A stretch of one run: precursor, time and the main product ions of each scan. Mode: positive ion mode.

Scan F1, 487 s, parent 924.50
920.557 (100), 919.566 (97), 921.568 (94), 907.549 (91), 901.981 (88), 903.521 (66), 920.065 (63), 902.513 (61), 905.527 (57), 915.542 (52), 911.024 (51), 906.551 (50), 910.004 (50), 916.039 (42), 908.487 (41), 904.521 (41), 901.050 (40), 904.029 (37), 914.548 (37), 903.025 (35), 912.540 (35), 911.510 (34), 922.044 (33), 902.443 (33), 915.070 (32), 918.020 (32), 910.515 (32), 919.073 (31), 907.217 (31), 901.518 (30), 913.557 (29), 894.052 (28), 909.550 (27), 922.553 (27), 917.015 (26), 914.193 (25)

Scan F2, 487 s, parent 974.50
959.559 (100), 960.554 (48), 971.559 (47), 961.545 (45), 972.548 (37), 957.546 (31), 958.533 (29), 965.541 (26), 969.567 (25), 927.054 (24), 953.549 (23), 951.432 (22), 958.046 (21), 951.548 (20), 971.099 (20), 967.616 (19), 952.405 (19), 969.033 (18), 954.549 (18), 967.526 (18), 959.030 (17), 957.042 (17), 926.567 (16), 962.551 (16), 946.526 (15), 968.537 (15), 942.566 (15), 925.560 (15), 943.549 (14), 956.477 (13), 934.570 (13), 927.536 (13), 963.588 (13), 962.026 (13), 964.549 (12), 965.028 (12)

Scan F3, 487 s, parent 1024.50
1003.547 (100), 1015.591 (94), 1005.557 (90), 1021.555 (86), 1018.616 (75), 1013.577 (75), 1020.513 (68), 974.076 (62), 1018.097 (54), 976.128 (52), 1013.070 (51), 1014.582 (51), 1017.570 (48), 1004.098 (47), 1016.608 (46), 998.092 (46), 1006.561 (44), 1019.590 (44), 993.038 (44), 1007.082 (42), 1008.574 (42), 1001.507 (42), 994.098 (42), 975.585 (42), 1020.089 (41), 1012.567 (41), 1007.540 (41), 1020.223 (39), 1001.561 (39), 982.097 (39), 1004.532 (37), 983.612 (37), 982.557 (37), 1014.051 (34), 999.598 (34), 1011.528 (34)

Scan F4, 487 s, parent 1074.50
1056.617 (100), 1070.625 (84), 1071.621 (81), 1057.599 (64), 1054.619 (48), 1055.627 (39), 1069.604 (33), 1058.579 (32), 1061.574 (30), 1068.585 (23), 1060.617 (22), 1053.515 (21), 1052.625 (20), 1053.723 (20), 1044.128 (20), 1067.623 (19), 1072.599 (18), 1059.617 (18), 1053.104 (17), 1066.598 (16), 1064.593 (16), 1060.174 (16), 1050.584 (16), 1066.804 (15), 1068.112 (14), 1069.138 (14), 1058.377 (14), 1038.111 (14), 1062.535 (13)

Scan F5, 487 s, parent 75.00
59.050 (100), 69.046 (18), 53.003 (13), 60.051 (9), 60.082 (8), 61.029 (8), 55.055 (8), 53.039 (7), 56.047 (5), 61.042 (5), 70.065 (4), 57.039 (3), 72.082 (3), 51.022 (2), 65.037 (2)

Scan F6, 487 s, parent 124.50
118.087 (100), 58.065 (56), 59.072 (22), 121.030 (18), 65.039 (15), 73.065 (14), 59.049 (14), 72.083 (13), 70.066 (9), 77.039 (9), 122.095 (9), 91.054 (9), 114.094 (8), 119.088 (8), 55.055 (7), 120.082 (6), 109.011 (6), 114.066 (6), 93.069 (6), 121.085 (6), 81.071 (6), 67.055 (6), 83.087 (5), 69.071 (5), 57.071 (5), 61.031 (5), 61.063 (5), 71.047 (4), 122.045 (4), 92.050 (4), 100.111 (4), 84.083 (4), 53.039 (4), 103.053 (4), 115.056 (4), 51.023 (4)

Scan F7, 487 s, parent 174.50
162.113 (100), 149.024 (67), 135.043 (64), 172.108 (58), 163.041 (49), 157.096 (49), 105.067 (43), 153.086 (41), 91.053 (39), 125.095 (37), 77.038 (37), 73.063 (36), 135.095 (34), 115.052 (33), 120.080 (29), 117.061 (28), 93.067 (27), 137.100 (25), 107.049 (24), 133.061 (23), 159.087 (23), 164.039 (22), 170.101 (21), 123.116 (21), 83.081 (21), 128.065 (21), 156.044 (20), 153.133 (20), 143.080 (19), 160.093 (19), 79.054 (19), 130.070 (18), 55.054 (18), 151.112 (18), 84.959 (18), 148.109 (18)

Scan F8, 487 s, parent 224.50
149.020 (100), 205.158 (88), 220.180 (37), 165.051 (33), 159.066 (29), 219.172 (28), 91.053 (26), 153.087 (25), 93.067 (25), 77.036 (23), 214.142 (23), 59.049 (21), 177.055 (20), 69.068 (19), 130.049 (19), 129.065 (19), 121.063 (19), 217.181 (18), 206.164 (17), 209.090 (16), 167.098 (16), 161.097 (16), 147.078 (16), 158.021 (16), 117.067 (16), 222.109 (15), 87.039 (15), 217.107 (15), 181.074 (14), 112.895 (14), 155.073 (14), 185.080 (14), 131.084 (13), 145.096 (13), 207.169 (13), 139.115 (13)

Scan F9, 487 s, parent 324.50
133.086 (100), 294.170 (74), 89.059 (53), 301.137 (47), 316.179 (44), 175.095 (38), 313.146 (37), 311.205 (37), 305.164 (32), 321.132 (31), 99.042 (30), 177.111 (30), 171.112 (27), 317.118 (27), 315.127 (27), 86.062 (26), 69.033 (25), 155.072 (23), 309.192 (23), 302.155 (23), 312.205 (22), 235.106 (22), 195.122 (22), 217.109 (21), 313.267 (21), 303.146 (21), 319.132 (20), 285.134 (20), 111.117 (19), 302.687 (19), 307.165 (19), 229.078 (18)

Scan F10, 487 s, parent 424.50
415.258 (100), 133.084 (62), 405.759 (55), 406.259 (46), 409.194 (45), 411.221 (41), 89.060 (38), 405.173 (36), 397.244 (32), 416.242 (31), 417.257 (29), 86.060 (29), 407.179 (27), 421.162 (25), 295.104 (25), 396.754 (25), 207.033 (24), 405.254 (24), 410.123 (23), 239.146 (22), 415.151 (22), 221.086 (21), 149.024 (21), 417.757 (20), 394.191 (20), 408.249 (20), 221.134 (19), 112.076 (19), 177.112 (19), 412.180 (19), 222.081 (17), 404.759 (17), 185.117 (16), 391.227 (16), 418.742 (15), 413.252 (15)

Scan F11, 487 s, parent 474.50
459.281 (100), 460.281 (41), 133.084 (29), 454.286 (25), 461.290 (25), 341.015 (23), 177.110 (19), 429.085 (19), 445.116 (19), 453.208 (17), 455.258 (16), 89.058 (16), 454.788 (14), 446.118 (13), 452.292 (12), 445.281 (11), 461.792 (11), 86.058 (8), 221.132 (8), 465.281 (8), 462.289 (8), 430.087 (7), 221.083 (7), 466.281 (7), 460.787 (7), 147.065 (7), 207.031 (7), 431.088 (7), 452.788 (6), 369.120 (6), 342.015 (6), 467.215 (6), 472.266 (6), 195.117 (6), 295.102 (6), 415.254 (5)

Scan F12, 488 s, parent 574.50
543.300 (100), 560.324 (82), 544.307 (32), 561.329 (32), 565.284 (29), 562.331 (13), 555.240 (12), 133.085 (11), 565.351 (10), 545.309 (10), 565.851 (9), 566.292 (8), 571.354 (7), 572.347 (7), 89.058 (7), 155.069 (7), 564.341 (6), 177.111 (6), 557.254 (6), 556.346 (6), 349.183 (5), 499.268 (5), 305.158 (5), 261.132 (5), 571.860 (5), 570.359 (4), 563.332 (4), 556.246 (4), 455.250 (4), 558.277 (3), 556.843 (3), 569.218 (3), 195.118 (3), 561.802 (3), 571.267 (3), 287.148 (3)

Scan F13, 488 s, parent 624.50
587.324 (100), 588.330 (95), 604.350 (73), 609.307 (53), 605.356 (51), 606.358 (22), 133.083 (19), 610.317 (19), 589.330 (17), 177.110 (11), 155.068 (10), 305.157 (8), 607.357 (7), 543.299 (7), 89.058 (7), 349.184 (7), 611.318 (6), 602.360 (6), 173.079 (6), 499.276 (5), 261.131 (5), 287.147 (5), 393.210 (5), 618.350 (5), 590.334 (4), 199.097 (4), 620.375 (4), 243.120 (4), 621.385 (4), 620.885 (4), 331.173 (3), 239.147 (3), 610.177 (3), 437.236 (3), 195.119 (3), 87.042 (3)

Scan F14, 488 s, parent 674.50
669.309 (100), 650.392 (53), 641.893 (45), 642.395 (39), 649.897 (32), 670.313 (31), 660.880 (27), 661.381 (26), 650.895 (26), 652.884 (25), 655.408 (23), 671.875 (22), 671.304 (20), 656.407 (20), 642.892 (20), 653.390 (20), 672.372 (20), 653.338 (19), 664.380 (17), 651.393 (17), 661.879 (16), 657.398 (16), 663.878 (16), 666.360 (16), 652.376 (15), 658.390 (15), 672.879 (14), 668.406 (14), 668.876 (13), 656.884 (12), 648.899 (12), 662.384 (12), 654.392 (11)

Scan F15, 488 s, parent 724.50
697.429 (100), 705.427 (94), 721.428 (90), 705.927 (73), 697.929 (72), 700.446 (55), 699.437 (54), 722.426 (48), 698.430 (46), 706.423 (44), 716.408 (44), 645.330 (39), 710.414 (37), 709.411 (36), 712.423 (33), 717.413 (30), 716.911 (27), 696.421 (26), 701.433 (24), 708.419 (24), 711.418 (23), 704.414 (23), 713.428 (22), 574.292 (21), 706.921 (21), 708.926 (21), 707.411 (20), 719.418 (20), 693.400 (19), 704.935 (18), 698.931 (17)

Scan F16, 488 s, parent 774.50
753.467 (100), 752.964 (91), 760.961 (77), 753.968 (69), 761.462 (67), 754.450 (51), 752.464 (46), 761.956 (45), 752.308 (44), 759.852 (42), 759.434 (42), 751.410 (41), 771.347 (36), 760.348 (35), 751.955 (35), 763.383 (35), 763.046 (29), 768.427 (29), 772.450 (28), 752.805 (27), 771.946 (27), 764.452 (26), 759.964 (26), 760.448 (25), 645.332 (25), 758.419 (25), 772.947 (22), 760.853 (22), 763.943 (21), 762.450 (21), 755.448 (20), 763.715 (19), 768.850 (19), 750.404 (17), 737.413 (17), 770.409 (16)

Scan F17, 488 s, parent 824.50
808.502 (100), 810.505 (83), 816.498 (76), 816.998 (72), 809.001 (72), 809.502 (59), 817.501 (42), 820.463 (38), 811.497 (37), 818.482 (33), 807.488 (32), 807.992 (31), 819.483 (27), 815.994 (26), 815.489 (25), 804.464 (24), 808.841 (24), 819.409 (23), 812.504 (22), 792.480 (22), 806.470 (21), 803.476 (20), 805.469 (19), 809.993 (19), 821.484 (18), 822.496 (18), 817.998 (18), 802.478 (17), 809.343 (17), 824.504 (17), 814.988 (16), 819.980 (14), 801.460 (14), 794.485 (14), 814.475 (14), 799.987 (13)

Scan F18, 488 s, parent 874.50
864.535 (100), 872.031 (84), 864.029 (83), 863.519 (62), 872.533 (58), 851.438 (54), 860.495 (46), 862.510 (45), 865.030 (43), 871.022 (41), 855.492 (38), 871.531 (35), 863.030 (33), 865.537 (31), 851.939 (29), 855.964 (28), 858.498 (28), 857.489 (27), 866.492 (25), 854.457 (25), 851.004 (25), 860.016 (23), 855.016 (21), 861.508 (21), 856.480 (21), 861.004 (21), 850.016 (20), 853.503 (19), 867.506 (19), 852.444 (18), 850.507 (18), 862.974 (17)

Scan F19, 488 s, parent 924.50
902.482 (100), 920.563 (94), 919.564 (89), 921.576 (69), 901.987 (68), 907.552 (66), 920.063 (66), 903.507 (62), 903.015 (55), 915.536 (50), 911.024 (50), 901.516 (48), 909.018 (48), 906.542 (46), 914.548 (45), 905.523 (43), 904.519 (43), 910.000 (42), 918.542 (41), 904.024 (40), 913.498 (40), 917.538 (36), 911.519 (35), 919.056 (32), 887.527 (31), 916.546 (31), 910.543 (30), 922.565 (28), 907.061 (27), 917.034 (26), 893.539 (25), 918.009 (25), 916.045 (24), 910.486 (24), 866.056 (22), 921.071 (22)

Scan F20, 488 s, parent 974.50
959.542 (100), 960.556 (73), 972.557 (34), 961.531 (32), 971.563 (32), 953.562 (29), 958.041 (27), 958.545 (26), 969.537 (26), 957.533 (24), 970.083 (22), 951.544 (17), 959.038 (17), 917.518 (16), 951.034 (16), 971.075 (15), 960.102 (15), 956.067 (14), 927.059 (14), 966.533 (13), 970.508 (13), 933.579 (13), 962.530 (13), 967.516 (13), 966.037 (13), 953.061 (13), 934.033 (13), 968.529 (13), 950.550 (13), 919.554 (12), 951.397 (12), 942.537 (12), 944.572 (12), 972.075 (12), 955.546 (12), 934.568 (12)

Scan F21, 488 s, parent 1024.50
1016.605 (100), 1001.559 (95), 1019.591 (94), 1018.631 (88), 1021.595 (84), 1004.589 (83), 1006.532 (71), 1002.582 (67), 1012.575 (64), 1021.517 (60), 1014.599 (56), 1013.574 (56), 1016.165 (56), 1003.091 (56), 1003.008 (55), 1014.491 (54), 1001.057 (54), 1021.100 (52), 1009.582 (52), 1015.542 (52), 1006.595 (52), 1011.619 (51), 986.574 (51), 1015.092 (48), 1008.037 (48), 1020.563 (46), 1006.966 (46), 1017.570 (46), 1000.603 (46), 1003.560 (44), 1005.539 (42), 992.082 (41), 1020.495 (40), 1013.065 (40), 1003.612 (40), 1019.681 (38)

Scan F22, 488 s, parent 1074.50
1070.634 (100), 1057.603 (58), 1071.635 (57), 1054.622 (35), 1065.094 (35), 1056.631 (32), 1060.646 (30), 1061.609 (26), 1059.621 (26), 1055.638 (22), 1069.642 (21), 1044.600 (21), 1066.616 (20), 1056.573 (20), 1051.080 (18), 1052.096 (18), 1064.650 (17), 1058.225 (17), 1052.582 (17), 1029.149 (17), 1030.630 (17), 1038.118 (17), 1061.112 (16), 1070.555 (15), 1058.656 (15), 1061.717 (15), 1063.027 (15), 1063.200 (14), 1072.657 (13), 1047.663 (13), 1052.945 (13), 1049.610 (13), 1030.141 (13), 1015.112 (12), 1072.607 (12), 1030.674 (12)

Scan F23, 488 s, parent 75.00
59.049 (100), 69.044 (37), 61.034 (19), 60.053 (12), 53.002 (10), 53.038 (9), 70.064 (8), 63.997 (5), 72.079 (5), 51.024 (5), 73.065 (4), 55.056 (4), 60.078 (4), 55.016 (4), 65.038 (4), 58.034 (3), 70.046 (2), 58.867 (2), 58.064 (2)

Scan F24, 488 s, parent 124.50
118.087 (100), 58.065 (70), 59.050 (22), 59.072 (19), 65.039 (19), 73.065 (17), 108.083 (12), 91.055 (12), 121.031 (11), 77.039 (11), 67.056 (10), 56.050 (10), 79.057 (9), 81.073 (8), 119.066 (8), 111.079 (7), 55.055 (7), 109.011 (7), 119.090 (7), 69.070 (6), 70.065 (6), 85.033 (6), 61.030 (6), 72.084 (6), 115.084 (5), 114.094 (5), 95.086 (5), 84.045 (5), 109.064 (4), 78.036 (4), 103.051 (4), 53.040 (4), 95.063 (4), 93.056 (4), 50.013 (4), 80.057 (4)

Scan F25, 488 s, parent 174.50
135.042 (100), 149.021 (91), 162.108 (91), 163.037 (77), 115.052 (58), 170.093 (42), 125.096 (42), 84.958 (38), 161.096 (37), 91.051 (36), 169.084 (36), 163.124 (35), 100.073 (34), 130.080 (33), 156.037 (32), 118.068 (32), 156.091 (32), 73.063 (31), 165.065 (31), 59.047 (29), 77.037 (29), 139.109 (29), 158.089 (29), 55.053 (28), 133.065 (27), 117.070 (27), 164.037 (27), 145.056 (26), 135.078 (26), 95.085 (25), 123.113 (24), 81.067 (24), 120.080 (24), 93.069 (24), 157.083 (24), 152.142 (24)

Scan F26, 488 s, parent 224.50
149.023 (100), 205.159 (100), 220.183 (39), 165.055 (34), 159.064 (30), 93.068 (29), 69.069 (28), 207.173 (27), 219.173 (27), 177.128 (27), 217.103 (24), 130.050 (24), 77.038 (22), 91.055 (22), 185.119 (22), 222.110 (21), 158.029 (21), 125.061 (21), 121.027 (20), 118.067 (19), 181.088 (19), 214.088 (18), 206.164 (18), 121.066 (18), 211.131 (18), 145.102 (17), 129.066 (15), 79.053 (15), 177.054 (15), 160.074 (14), 141.000 (14), 119.085 (14), 111.117 (14), 133.099 (14), 191.075 (13), 81.070 (13)

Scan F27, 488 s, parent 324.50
294.166 (100), 133.084 (78), 89.058 (52), 261.134 (28), 219.121 (28), 177.109 (27), 155.070 (26), 311.200 (25), 319.153 (25), 316.177 (24), 239.148 (24), 301.134 (24), 199.095 (24), 175.096 (23), 305.156 (23), 173.077 (23), 151.096 (22), 317.111 (21), 241.136 (21), 313.150 (20), 87.044 (19), 217.109 (18), 302.681 (18), 251.158 (16), 197.113 (16), 195.121 (15), 69.031 (15), 287.144 (14), 283.173 (14), 303.183 (14), 299.175 (14)

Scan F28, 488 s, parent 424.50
415.258 (100), 405.758 (90), 409.184 (54), 396.758 (53), 406.263 (52), 133.085 (50), 411.213 (44), 416.258 (34), 397.255 (34), 89.060 (30), 413.241 (29), 402.229 (28), 391.223 (28), 414.259 (28), 412.221 (27), 410.124 (27), 295.104 (26), 177.111 (25), 86.061 (24), 407.163 (23), 195.120 (23), 404.758 (23), 417.229 (22), 404.231 (22), 221.131 (21), 87.044 (21), 412.754 (20), 112.894 (20), 347.166 (19), 405.160 (19), 131.072 (19), 163.102 (19), 405.247 (19), 221.084 (18), 403.186 (18), 341.019 (17)

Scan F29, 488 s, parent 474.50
459.279 (100), 460.283 (45), 133.084 (33), 461.290 (32), 445.117 (30), 341.017 (25), 454.284 (23), 453.212 (22), 455.253 (22), 429.090 (21), 177.111 (16), 89.058 (15), 454.789 (12), 430.088 (10), 460.784 (9), 221.083 (9), 465.282 (9), 369.119 (9), 147.064 (9), 445.280 (9), 295.100 (9), 86.058 (9), 447.121 (9), 431.085 (8), 462.289 (8), 446.123 (8), 461.796 (8), 265.161 (7), 457.269 (7), 454.219 (7), 342.018 (7), 452.286 (7), 221.132 (7), 459.172 (7), 195.118 (7), 468.282 (7)

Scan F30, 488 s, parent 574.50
543.303 (100), 560.328 (85), 561.334 (43), 544.307 (34), 565.287 (28), 562.335 (17), 566.290 (15), 555.242 (15), 133.086 (14), 565.355 (13), 565.860 (11), 545.313 (11), 571.357 (9), 572.352 (8), 564.348 (7), 305.160 (6), 556.343 (6), 557.277 (6), 89.060 (6), 177.112 (6), 571.857 (6), 349.190 (6), 155.071 (6), 570.364 (5), 499.285 (5), 287.150 (5), 563.346 (4), 567.303 (4), 261.135 (4), 556.849 (4), 556.255 (4), 86.060 (4), 550.322 (3), 572.867 (3), 455.250 (3), 195.120 (3)

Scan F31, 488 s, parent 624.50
587.326 (100), 604.353 (73), 588.332 (55), 605.358 (50), 589.331 (49), 609.310 (48), 606.359 (23), 133.085 (21), 610.319 (18), 177.111 (12), 155.069 (11), 305.161 (8), 89.058 (7), 543.302 (7), 349.185 (6), 607.360 (6), 261.133 (5), 499.274 (5), 611.328 (5), 287.149 (5), 173.080 (5), 620.883 (5), 393.212 (4), 590.335 (4), 199.095 (4), 586.357 (4), 331.174 (4), 243.123 (4), 620.367 (4), 602.385 (4), 87.043 (4), 99.043 (3), 195.120 (3), 239.148 (3), 610.183 (3), 621.393 (3)

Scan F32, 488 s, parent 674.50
669.307 (100), 650.393 (51), 641.892 (44), 642.392 (40), 653.363 (39), 670.321 (35), 661.377 (34), 649.891 (32), 660.878 (31), 672.878 (30), 655.406 (29), 650.886 (27), 656.403 (24), 654.367 (23), 667.406 (22), 671.870 (22), 664.375 (22), 672.366 (21), 671.305 (21), 652.880 (21), 651.384 (20), 652.370 (19), 668.372 (18), 656.894 (17), 642.896 (17), 660.388 (15), 663.381 (14), 662.367 (14), 663.885 (14), 661.879 (13), 641.389 (12), 666.380 (12), 649.394 (12), 668.867 (12)

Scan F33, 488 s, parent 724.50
721.424 (100), 705.431 (93), 697.431 (83), 699.440 (73), 697.929 (70), 705.928 (67), 700.446 (59), 722.424 (56), 706.427 (45), 645.339 (43), 708.409 (42), 716.406 (40), 710.413 (36), 712.432 (33), 698.428 (32), 713.413 (31), 707.395 (28), 716.913 (27), 696.421 (27), 704.433 (26), 701.438 (23), 709.423 (22), 696.933 (21), 708.918 (20), 717.407 (20), 711.419 (19), 704.937 (19), 715.391 (18), 719.427 (18)

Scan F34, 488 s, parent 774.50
752.965 (100), 753.467 (94), 760.962 (70), 753.969 (58), 754.458 (56), 761.469 (54), 763.386 (35), 752.457 (34), 761.969 (34), 751.417 (30), 752.319 (30), 751.960 (30), 759.847 (30), 771.944 (28), 772.446 (27), 758.425 (26), 764.451 (26), 760.348 (26), 759.962 (26), 760.457 (25), 768.442 (24), 771.345 (23), 645.334 (22), 772.950 (22), 750.404 (18), 763.720 (18), 737.432 (18), 767.449 (18), 752.816 (17), 761.330 (17), 770.435 (16), 763.051 (15), 762.468 (14), 767.974 (14), 758.959 (14), 768.858 (14)

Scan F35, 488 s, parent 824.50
808.500 (100), 816.495 (74), 809.001 (73), 810.509 (73), 817.000 (50), 809.500 (50), 817.493 (43), 818.483 (35), 807.480 (33), 807.980 (33), 811.507 (29), 819.480 (28), 819.400 (27), 821.462 (27), 815.484 (23), 804.461 (22), 810.000 (21), 815.995 (20), 817.988 (20), 814.483 (19), 803.487 (19), 822.470 (18), 806.476 (17), 820.495 (17), 808.837 (16), 805.466 (15), 806.963 (15), 801.465 (14), 822.999 (12), 809.336 (12)

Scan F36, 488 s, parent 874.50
864.530 (100), 864.035 (84), 851.446 (63), 872.026 (56), 872.541 (46), 851.932 (43), 865.032 (43), 860.480 (42), 865.530 (34), 863.023 (32), 862.496 (32), 863.532 (31), 858.490 (28), 850.489 (25), 859.509 (25), 866.508 (24), 871.029 (24), 871.525 (24), 856.479 (23), 855.987 (21), 874.506 (21), 852.434 (21), 859.026 (20), 855.004 (19), 870.450 (19), 860.015 (18), 853.474 (18), 865.457 (18), 855.466 (17), 860.994 (16), 870.007 (14), 852.502 (14), 853.986 (14), 863.421 (14), 854.455 (14), 855.531 (14)

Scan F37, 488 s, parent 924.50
919.565 (100), 921.564 (71), 920.561 (61), 902.477 (61), 903.514 (57), 902.005 (50), 907.556 (48), 918.548 (46), 922.547 (44), 914.521 (44), 905.541 (43), 904.003 (43), 919.062 (41), 910.507 (38), 903.010 (37), 920.067 (35), 909.987 (30), 915.545 (30), 918.015 (28), 911.499 (25), 908.567 (25), 904.524 (25), 907.043 (24), 916.025 (24), 921.064 (23), 898.529 (23), 897.514 (23), 911.000 (23), 883.512 (22), 916.547 (21), 917.528 (21), 901.004 (21), 894.518 (20)

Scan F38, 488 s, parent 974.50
959.543 (100), 957.550 (45), 971.570 (43), 966.546 (40), 960.531 (39), 958.523 (35), 951.559 (27), 972.564 (27), 953.543 (27), 919.564 (27), 961.549 (25), 964.523 (25), 927.046 (24), 950.565 (24), 969.508 (23), 963.568 (23), 967.560 (23), 951.436 (21), 958.052 (20), 965.554 (20), 918.554 (20), 948.560 (20), 966.038 (19), 953.884 (19), 952.508 (19), 970.548 (19), 928.566 (18), 940.567 (18), 943.068 (17), 960.067 (17), 968.566 (17), 956.499 (17), 957.027 (17), 933.556 (16), 960.589 (16), 962.215 (16)

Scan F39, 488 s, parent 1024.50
1001.569 (100), 1017.282 (92), 987.575 (92), 1020.531 (82), 1012.539 (65), 982.590 (60), 1006.546 (59), 1013.577 (55), 990.627 (54), 1004.589 (53), 1015.076 (53), 1018.659 (51), 1004.097 (51), 1002.592 (49), 1017.601 (47), 975.619 (46), 1014.089 (45), 996.577 (45), 1009.100 (44), 984.122 (43), 1015.603 (42), 983.617 (42), 1012.621 (40), 1021.557 (40), 1005.119 (39), 1007.572 (39), 1005.520 (38), 988.090 (38), 997.164 (36), 1001.071 (36), 992.574 (36), 980.092 (36), 1014.568 (35), 985.587 (35), 1020.792 (34), 1017.529 (34)

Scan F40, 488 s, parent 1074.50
1070.627 (100), 1056.602 (77), 1071.629 (65), 1054.641 (61), 1072.629 (54), 1057.601 (40), 1059.589 (31), 1055.618 (30), 1053.139 (23), 1061.628 (18), 1053.554 (18), 1068.667 (18), 1058.638 (18), 1071.048 (16), 1060.651 (16), 1069.622 (16), 1062.823 (16), 1050.618 (15), 1063.617 (15), 1062.108 (13), 1064.624 (12), 1051.601 (12), 1074.513 (12), 1070.126 (12), 1069.534 (12), 1061.084 (11), 1060.166 (11), 1068.447 (11), 1069.106 (10), 1064.522 (10), 1072.140 (10)

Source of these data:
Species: Homo sapiens
Acquired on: TripleTOF 5600+
Study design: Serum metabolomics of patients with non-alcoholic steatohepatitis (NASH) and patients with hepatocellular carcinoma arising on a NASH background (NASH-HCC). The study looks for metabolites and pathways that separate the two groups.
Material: serum
Clinical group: NASH with hepatocellular carcinoma
Method: SWATH positive mode
Dataset: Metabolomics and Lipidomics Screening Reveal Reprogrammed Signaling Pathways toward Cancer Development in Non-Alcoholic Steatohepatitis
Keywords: NASH, HCC, Cancer, Metabolomics
Accession: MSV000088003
